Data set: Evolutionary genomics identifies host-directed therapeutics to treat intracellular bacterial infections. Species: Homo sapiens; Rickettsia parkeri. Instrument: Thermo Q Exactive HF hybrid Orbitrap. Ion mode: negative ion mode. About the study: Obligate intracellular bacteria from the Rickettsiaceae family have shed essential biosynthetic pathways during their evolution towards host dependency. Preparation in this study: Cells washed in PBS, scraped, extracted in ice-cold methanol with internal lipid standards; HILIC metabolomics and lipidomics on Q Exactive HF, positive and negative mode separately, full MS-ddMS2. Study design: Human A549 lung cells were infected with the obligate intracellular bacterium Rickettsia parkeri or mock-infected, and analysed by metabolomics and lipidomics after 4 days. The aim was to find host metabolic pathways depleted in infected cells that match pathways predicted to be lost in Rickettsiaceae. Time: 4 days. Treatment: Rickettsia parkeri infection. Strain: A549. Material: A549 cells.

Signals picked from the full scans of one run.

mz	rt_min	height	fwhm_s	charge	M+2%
688.5173	7.00	2.6e5	5	-	-
671.5269	7.00	2.4e5	5	1	-
887.6890	7.01	1.3e6	6	1	20
936.6724	7.01	2.5e5	6	1	-
882.6616	7.02	6.1e5	7	1	-
1502.1913	7.02	5.3e5	4	1	50
868.6464	7.02	3.4e5	6	-	-
508.3499	7.02	2.7e5	11	1	-
908.6786	7.02	2.6e5	5	1	-
796.3897	7.02	2.3e5	6	-	-
598.5173	7.02	2.1e5	11	-	-
894.6611	7.02	2.0e5	6	1	-
810.4051	7.02	2.0e5	5	-	-
791.5571	7.03	3.6e5	4	1	-
394.2630	7.03	3.5e5	6	-	-
641.5494	7.03	2.4e5	4	1	-
810.5650	7.03	1.1e6	4	1	12
1458.1275	7.03	8.5e5	4	1	45
1191.7834	7.03	3.3e5	6	-	-
697.5752	7.03	2.5e5	4	1	-
1484.1422	7.03	2.3e5	4	1	33
1480.1093	7.03	2.2e5	3	1	-
813.5393	7.03	2.1e5	4	-	-
1557.2378	7.03	2.0e5	4	1	43
758.5720	7.04	1.3e6	7	1	12
796.5502	7.04	4.1e5	5	1	19
1529.2120	7.04	3.1e5	5	1	31
705.5777	7.04	2.6e5	12	1	-
671.5595	7.04	2.3e5	4	1	-
1526.1567	7.04	1.8e5	4	1	-
841.6460	7.05	2.9e5	5	-	-
301.7885	7.05	2.8e5	1	-	-
1060.8363	7.05	2.7e5	6	1	-
359.1534	7.05	2.0e5	31	-	-
662.5018	7.06	3.0e5	5	-	-
847.6474	7.06	2.3e5	8	-	-
1541.2369	7.07	1.6e6	4	1	51
344.1355	7.07	5.6e5	41	-	-
642.5118	7.07	3.1e5	4	1	-
913.6135	7.07	3.1e5	5	1	-
766.5768	7.08	1.3e6	6	1	-
645.5111	7.08	8.9e5	4	1	11
301.7934	7.08	5.1e5	2	-	-
1055.7338	7.08	4.5e5	6	1	34
713.5373	7.08	3.3e5	4	1	-
702.6050	7.08	2.1e5	8	-	-
688.5886	7.08	1.9e5	8	1	-
855.6809	7.08	1.5e6	7	1	-
804.5926	7.08	1.1e6	6	1	16
727.5535	7.08	4.3e5	4	-	-
764.3987	7.08	2.2e5	4	1	-
799.5974	7.08	2.1e5	4	-	-
710.5380	7.08	2.0e5	4	-	-
1030.7429	7.09	2.6e5	6	1	-
659.5269	7.10	1.3e6	5	1	18
704.5585	7.10	1.0e6	9	-	-
677.5373	7.11	1.4e6	6	1	-
939.6807	7.11	8.9e5	7	-	-
829.6650	7.11	3.1e5	7	-	-
663.5221	7.11	9.9e5	4	1	-
861.6880	7.11	2.0e5	6	-	-
702.3818	7.12	8.7e5	5	1	13
953.6962	7.12	8.2e5	8	1	-
660.5944	7.12	3.6e5	6	-	-
690.6049	7.12	2.7e5	4	-	-
925.6685	7.12	2.6e5	9	1	-
668.5272	7.12	2.2e5	3	-	-
676.5897	7.12	2.1e5	4	1	-
685.5423	7.13	5.5e5	5	-	-
671.5267	7.13	4.3e5	4	1	-
854.4313	7.13	2.6e5	4	-	-
301.7875	7.14	3.8e5	4	-	-
720.6165	7.14	6.5e5	6	1	-
706.6003	7.14	5.1e5	4	1	-
680.5847	7.14	3.0e5	5	-	-
695.6038	7.14	2.4e5	5	-	-
824.4209	7.14	1.9e5	4	-	-
786.5029	7.14	1.9e5	11	-	-
848.6446	7.15	1.1e6	5	1	19
828.6618	7.15	6.6e5	7	-	-
771.6337	7.15	5.9e5	6	1	-
732.5830	7.15	4.4e5	6	-	-
1567.2516	7.15	4.1e5	3	1	50
840.4152	7.15	2.5e5	5	-	-
449.4365	7.16	5.1e5	5	1	-
887.6961	7.16	3.6e5	4	1	-
694.6016	7.17	5.2e5	4	-	-
927.6815	7.17	5.0e5	4	1	-
634.5788	7.17	4.8e5	4	-	-
691.5466	7.17	2.7e5	6	-	-
774.5882	7.17	2.2e5	4	-	-
914.6680	7.17	2.2e5	5	-	-
693.5800	7.17	2.1e5	4	-	-
857.4055	7.17	2.0e5	3	-	-
731.5796	7.17	1.6e6	7	-	-
723.5917	7.17	1.1e6	4	-	-
697.5747	7.17	8.6e5	4	1	15
776.4189	7.17	6.9e5	5	1	-
784.5874	7.17	5.0e5	12	1	18
696.5730	7.17	3.8e5	3	-	-
